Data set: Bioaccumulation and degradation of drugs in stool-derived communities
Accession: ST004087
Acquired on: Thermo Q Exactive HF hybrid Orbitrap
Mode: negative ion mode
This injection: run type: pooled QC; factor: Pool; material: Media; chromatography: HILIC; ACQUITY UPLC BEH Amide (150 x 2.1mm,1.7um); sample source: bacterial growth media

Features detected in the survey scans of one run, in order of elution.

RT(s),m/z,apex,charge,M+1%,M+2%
46,386.198,1.7e5,-,-,-
46,145.031,1.5e5,-,-,-
46,253.002,1.2e6,-,-,-
46,87.044,9.6e5,-,-,-
46,216.930,3.5e5,-,-,-
46,230.960,2.2e5,-,-,-
46,129.030,1.6e5,-,-,-
46,317.151,1.4e5,-,-,-
46,214.108,1.4e5,-,-,-
47,174.077,1.5e6,-,-,-
47,237.041,2.5e5,-,-,-
47,496.283,2.5e5,-,-,-
47,173.056,2.2e5,-,-,-
47,132.867,1.7e5,-,-,-
47,128.959,1.5e5,-,-,-
47,345.921,1.3e5,-,-,-
47,411.103,3.2e5,1,22,-
47,358.168,2.6e5,-,-,-
47,285.182,1.6e5,-,-,-
47,345.135,1.5e5,-,-,-
47,213.124,1.4e5,-,-,-
48,112.022,1.3e6,-,-,-
48,255.135,6.8e5,-,-,-
48,317.125,3.1e5,-,-,-
48,184.079,3.0e5,-,-,-
48,303.083,2.6e5,-,-,-
48,214.072,2.4e5,-,-,-
48,195.077,2.0e5,-,-,-
48,299.016,1.7e5,-,-,-
48,343.924,1.6e5,-,-,-
48,245.049,1.5e5,-,-,-
48,196.061,1.5e6,-,-,-
48,309.101,1.2e6,1,14,-
48,376.157,9.6e5,1,20,-
48,84.950,9.2e5,-,-,-
48,301.140,8.6e5,1,16,-
48,389.154,8.1e5,-,-,-
48,201.088,5.7e5,-,-,-
48,232.119,5.4e5,-,-,-
48,153.041,5.4e5,-,-,-
48,362.141,4.0e5,-,-,-
48,156.030,3.4e5,-,-,-
48,283.007,3.4e5,-,-,-
48,324.010,2.9e5,-,-,-
48,297.075,2.9e5,-,-,-
48,370.016,2.7e5,-,-,-
48,187.061,2.7e5,-,-,-
48,266.115,2.3e5,-,-,-
48,491.252,2.0e5,-,-,-
48,229.083,2.0e5,-,-,-
48,394.198,1.8e5,-,-,-
48,217.071,1.8e5,-,-,-
48,154.050,1.7e5,-,-,-
48,240.088,1.5e5,-,-,-
48,311.125,1.5e5,-,-,-
48,221.012,1.3e5,-,-,-
48,329.013,6.7e5,-,-,-
48,219.059,5.9e5,-,-,-
48,251.070,5.5e5,-,-,-
48,197.056,3.5e5,-,-,-
48,467.097,3.1e5,-,-,-
48,246.078,3.0e5,-,-,-
48,366.166,2.8e5,-,-,-
48,340.188,2.5e5,-,-,-
48,255.018,2.4e5,-,-,-
48,221.056,2.2e5,-,-,-
48,427.224,1.8e5,-,-,-
48,132.029,1.5e5,-,-,-
49,295.109,6.5e5,-,-,-
49,127.039,5.5e5,-,-,-
49,138.055,3.5e5,-,-,-
49,509.209,3.2e5,-,-,-
49,171.029,2.9e5,-,-,-
49,169.017,2.7e5,-,-,-
49,179.034,2.3e5,-,-,-
49,282.019,2.3e5,-,-,-
49,372.182,2.1e5,-,-,-
49,415.167,1.9e5,-,-,-
49,94.029,1.8e5,-,-,-
49,354.082,1.7e5,-,-,-
49,272.114,1.7e5,-,-,-
49,281.115,1.7e5,-,-,-
49,157.014,1.6e5,-,-,-
49,205.017,1.6e5,-,-,-
49,179.038,1.5e5,-,-,-
49,439.257,1.5e5,-,-,-
49,152.071,1.3e5,-,-,-
49,216.087,1.5e6,1,12,-
49,480.172,9.7e5,1,17,-
49,84.950,9.2e5,-,-,-
49,151.006,9.1e5,-,-,-
49,374.144,8.8e5,1,16,-
49,231.087,7.3e5,-,-,-
49,331.156,5.7e5,-,-,-
49,256.950,4.5e5,-,-,-
49,357.167,4.5e5,-,-,-
49,328.157,3.8e5,-,-,-
49,189.040,3.8e5,-,-,-
49,217.108,3.4e5,-,-,-
49,248.060,3.4e5,-,-,-
49,227.089,3.0e5,-,-,-
49,410.210,2.8e5,-,-,-
49,226.018,2.5e5,-,-,-
49,233.012,2.5e5,-,-,-
49,315.922,2.4e5,-,-,-
49,228.087,2.4e5,-,-,-
49,413.209,2.0e5,-,-,-
49,420.182,1.9e5,-,-,-
49,252.037,1.6e5,-,-,-
49,197.064,1.5e5,-,-,-
49,154.033,1.4e5,-,-,-
49,179.118,1.3e5,-,-,-
50,229.119,1.4e6,1,12,-
50,342.204,1.3e6,1,19,-
50,283.130,8.5e5,-,-,-
50,243.135,7.8e5,-,-,-
50,112.016,5.6e5,-,-,-
50,425.209,5.3e5,-,-,-
50,246.991,5.2e5,-,-,-
50,194.045,4.8e5,-,-,-
50,257.078,4.8e5,-,-,-
50,287.125,4.7e5,-,-,-
50,173.062,4.6e5,-,-,-
50,156.066,3.7e5,-,-,-
50,269.114,3.2e5,-,-,-
50,148.043,3.0e5,-,-,-
50,424.225,2.9e5,-,-,-
50,325.141,2.8e5,-,-,-
50,444.156,2.4e5,-,-,-
50,102.019,2.4e5,-,-,-
50,215.055,2.3e5,-,-,-
50,165.989,2.3e5,-,-,-
50,260.078,2.3e5,-,-,-
50,316.119,2.0e5,-,-,-
50,169.050,2.0e5,-,-,-
50,229.937,1.9e5,-,-,-
50,289.012,1.9e5,-,-,-
50,72.775,1.9e5,-,-,-
50,80.964,1.8e5,-,-,-
50,72.774,1.8e5,-,-,-
50,154.087,1.7e5,-,-,-
50,212.056,1.7e5,-,-,-
50,263.035,1.6e5,-,-,-
50,349.013,1.5e5,-,-,-
50,166.981,1.4e5,-,-,-
50,391.023,1.4e5,-,-,-
50,214.018,1.3e5,-,-,-
50,425.173,4.4e5,-,-,-
50,200.056,3.5e5,-,-,-
50,269.151,2.4e5,-,-,-
50,230.067,1.9e5,-,-,-
50,212.093,1.5e5,-,-,-
50,246.044,1.4e5,-,-,-
50,203.056,1.4e5,-,-,-
51,389.052,7.6e5,-,-,-
51,254.067,6.6e5,-,-,-
51,303.099,3.5e5,-,-,-
51,167.034,3.1e5,-,-,-
51,173.926,2.4e5,-,-,-
51,247.109,2.4e5,-,-,-
51,297.109,2.2e5,-,-,-
51,155.001,1.5e5,-,-,-
51,131.090,1.3e5,-,-,-
51,325.120,1.3e6,1,20,-
51,231.077,9.7e5,1,18,-
51,332.059,7.9e5,-,-,-
51,277.060,7.2e5,-,-,-
51,194.996,6.4e5,-,-,-
51,257.067,6.2e5,-,-,-
51,182.045,5.6e5,-,-,-
51,186.077,4.1e5,-,-,-
51,288.109,3.6e5,-,-,-
51,262.097,3.6e5,-,-,-
51,182.028,3.6e5,-,-,-
51,215.067,2.9e5,-,-,-
51,149.024,2.6e5,-,-,-
51,75.008,2.6e5,-,-,-
51,217.065,2.4e5,-,-,-
51,199.072,2.2e5,-,-,-
51,432.145,2.1e5,-,-,-
51,135.010,2.1e5,-,-,-
51,304.048,2.0e5,-,-,-
51,168.066,2.0e5,-,-,-
51,290.107,1.8e5,-,-,-
51,321.109,1.8e5,-,-,-
51,410.249,1.8e5,-,-,-
51,239.997,1.7e5,-,-,-
51,487.145,1.7e5,-,-,-
51,187.054,1.7e5,-,-,-
51,273.146,1.6e5,-,-,-
51,417.199,1.6e5,-,-,-
51,308.081,1.5e5,-,-,-
51,446.292,1.4e5,-,-,-
51,134.046,8.8e5,-,-,-
51,114.019,6.2e5,-,-,-
51,129.019,4.7e5,-,-,-
51,142.050,3.9e5,-,-,-
51,276.112,3.7e5,-,-,-
51,304.079,3.3e5,-,-,-
51,334.056,2.4e5,-,-,-
51,85.029,2.1e5,-,-,-
51,237.088,2.0e5,-,-,-
51,119.036,2.0e5,-,-,-
51,361.097,1.8e5,-,-,-
51,123.044,1.6e5,-,-,-
51,359.078,1.3e5,-,-,-
52,253.083,4.6e5,-,-,-
52,296.082,4.2e5,-,-,-
52,143.045,2.5e5,-,-,-
52,601.159,2.3e5,-,-,-
52,89.004,1.5e5,-,-,-
52,298.177,2.2e5,-,-,-
52,160.935,1.8e5,-,-,-
52,79.956,1.7e5,-,-,-
52,242.094,1.4e5,-,-,-
53,538.209,7.3e5,1,22,-
53,432.181,1.3e5,-,-,-
53,278.063,1.3e5,-,-,-
53,272.104,1.1e6,-,-,-
53,468.247,1.0e6,1,24,-
53,341.044,9.5e5,1,14,-
53,272.125,8.4e5,1,13,-
53,483.212,6.9e5,1,21,-
53,355.076,4.2e5,-,-,-
53,344.083,3.3e5,-,-,-
53,567.247,2.4e5,-,-,-
53,105.017,1.4e5,-,-,-
53,318.110,8.2e5,1,20,-
54,169.061,8.6e5,-,-,-
54,537.166,1.9e5,-,-,-
54,279.093,1.7e5,-,-,-
54,275.104,1.1e6,-,-,-
54,260.104,1.1e6,1,18,-
54,309.109,8.6e5,-,-,-
54,171.946,5.1e5,-,-,-
54,197.129,4.6e5,-,-,-
54,277.096,4.2e5,-,-,-
54,386.114,3.9e5,-,-,-
54,181.098,3.4e5,-,-,-
54,79.956,2.9e5,-,-,-
54,279.057,2.6e5,-,-,-
54,169.098,2.3e5,-,-,-
54,223.109,2.2e5,-,-,-
54,204.087,1.9e5,-,-,-
54,207.008,1.6e5,-,-,-
55,286.141,7.3e5,-,-,-
55,219.077,6.5e5,-,-,-
55,263.104,5.4e5,-,-,-
55,60.279,4.9e5,-,-,-
55,514.231,4.9e5,1,26,-
55,60.280,4.8e5,-,-,-
55,242.117,4.3e5,-,-,-
55,273.108,2.4e5,-,-,-
55,517.231,2.4e5,-,-,-
55,159.007,2.3e5,-,-,-
55,181.061,1.8e5,-,-,-
55,264.037,1.7e5,-,-,-
55,145.033,1.4e5,-,-,-
55,306.110,1.3e5,-,-,-
55,180.066,1.1e6,-,-,-
55,181.050,1.1e6,-,-,-
55,186.040,8.8e5,-,-,-
55,505.230,7.9e5,-,-,-
55,143.034,7.5e5,-,-,-
55,482.262,7.4e5,1,28,-
55,207.051,5.2e5,-,-,-
55,271.095,4.6e5,-,-,-
55,247.099,4.1e5,-,-,-
55,185.045,3.8e5,-,-,-
55,140.035,3.4e5,-,-,-
55,301.083,2.9e5,-,-,-
55,269.034,2.7e5,-,-,-
55,161.026,2.6e5,-,-,-
55,184.097,2.6e5,-,-,-
55,386.157,2.5e5,-,-,-
56,115.020,1.3e6,-,-,-
56,198.077,1.2e6,-,-,-
56,245.984,6.4e5,-,-,-
56,385.070,5.6e5,-,-,-
56,190.076,5.5e5,-,-,-
56,362.136,3.9e5,-,-,-
56,114.024,3.5e5,-,-,-
56,231.968,3.4e5,-,-,-
56,229.952,3.1e5,-,-,-
56,144.959,2.8e5,-,-,-
56,145.013,1.9e5,-,-,-
56,273.092,1.9e5,-,-,-
56,253.093,1.8e5,-,-,-
56,279.018,1.7e5,-,-,-
56,330.167,1.1e6,-,-,-
56,172.061,1.0e6,-,-,-
56,316.151,4.7e5,-,-,-
56,278.981,4.5e5,-,-,-
56,299.079,2.8e5,-,-,-
56,232.975,1.4e6,-,-,-
56,353.135,1.2e6,-,-,-
56,201.038,1.0e6,-,-,-
56,202.072,8.5e5,-,-,-
56,460.230,7.9e5,-,-,-
56,316.121,7.8e5,-,-,-
56,89.260,5.7e5,-,-,-
56,88.788,5.4e5,-,-,-
56,157.011,5.0e5,-,-,-
56,135.026,4.7e5,-,-,-
56,71.013,4.5e5,-,-,-
56,80.964,4.2e5,-,-,-
56,363.141,4.2e5,-,-,-
56,355.207,2.8e5,-,-,-
56,213.124,2.8e5,-,-,-
56,133.013,1.9e5,-,-,-
56,227.104,1.6e5,-,-,-
57,87.008,1.2e6,-,-,-
57,186.045,1.1e6,-,-,-
57,281.099,1.1e6,-,-,-
57,254.080,9.9e5,-,-,-
57,366.177,9.2e5,-,-,-
57,94.994,7.8e5,-,-,-
57,332.097,7.3e5,-,-,-
57,144.991,6.7e5,-,-,-
57,160.061,6.3e5,-,-,-
57,156.030,6.0e5,-,-,-
57,99.925,5.0e5,-,-,-
57,323.007,4.6e5,-,-,-
57,88.040,4.5e5,-,-,-
57,176.997,4.1e5,-,-,-
57,128.071,4.0e5,-,-,-
57,350.136,3.6e5,-,-,-
57,255.026,2.9e5,-,-,-
57,256.077,2.8e5,-,-,-
57,170.082,2.8e5,-,-,-
57,283.021,2.7e5,-,-,-
57,130.992,2.6e5,-,-,-
57,198.023,2.5e5,-,-,-
57,122.975,2.4e5,-,-,-
57,179.056,1.5e6,-,-,-
57,290.034,5.9e5,-,-,-
57,308.135,5.9e5,-,-,-
57,263.125,5.4e5,-,-,-
57,159.029,4.8e5,-,-,-
57,223.020,3.5e5,-,-,-
57,152.986,3.4e5,-,-,-
57,315.125,3.3e5,-,-,-
57,79.956,3.1e5,-,-,-
57,291.007,2.4e5,-,-,-
58,260.970,1.3e6,-,-,-
58,229.033,7.6e5,-,-,-
58,302.065,3.7e5,-,-,-
58,395.149,2.9e5,-,-,-
58,92.995,2.5e5,-,-,-
58,354.204,1.4e6,1,25,-
58,409.246,1.0e6,-,-,-
58,472.230,6.4e5,-,-,-
58,215.103,4.3e5,-,-,-
58,232.028,3.9e5,-,-,-
58,209.004,3.7e5,-,-,-
58,415.220,3.6e5,-,-,-
58,112.963,3.2e5,-,-,-
58,128.996,3.0e5,-,-,-
59,231.012,9.5e5,-,-,-
59,235.046,7.9e5,-,-,-
59,392.204,7.2e5,-,-,-
59,98.024,6.2e5,-,-,-
59,182.118,4.5e5,-,-,-
59,265.093,3.3e5,-,-,-
59,104.941,2.9e5,-,-,-
60,220.065,6.5e5,-,-,-
60,347.193,5.9e5,-,-,-
60,341.088,4.1e5,-,-,-
60,116.664,1.1e6,-,-,-
60,117.375,1.0e6,-,-,-
60,74.032,6.4e5,-,-,-
60,165.022,5.9e5,-,-,-
60,206.915,3.9e5,-,-,-
60,502.288,3.1e5,-,-,-
60,130.992,2.9e5,-,-,-
60,276.054,2.4e5,-,-,-
60,345.094,5.2e5,-,-,-
60,209.069,4.6e5,-,-,-
60,73.040,4.4e5,-,-,-
60,273.002,4.2e5,-,-,-
60,313.102,3.8e5,-,-,-
60,185.006,2.4e5,-,-,-
61,446.214,2.2e5,-,-,-
62,343.151,1.1e6,-,-,-
62,128.931,7.9e5,-,-,-
62,271.963,4.5e5,-,-,-
62,390.180,4.4e5,-,-,-
62,269.034,3.0e5,-,-,-
62,449.204,3.0e5,-,-,-
62,291.007,2.7e5,-,-,-
62,233.066,1.9e5,-,-,-
62,425.241,1.1e6,-,-,-
62,257.947,6.5e5,-,-,-
62,215.103,6.3e5,-,-,-
62,236.088,3.5e5,-,-,-
62,391.184,2.3e5,-,-,-
62,114.055,2.0e5,-,-,-
62,333.018,1.7e5,-,-,-
63,287.086,4.3e5,-,-,-
63,227.067,3.4e5,-,-,-
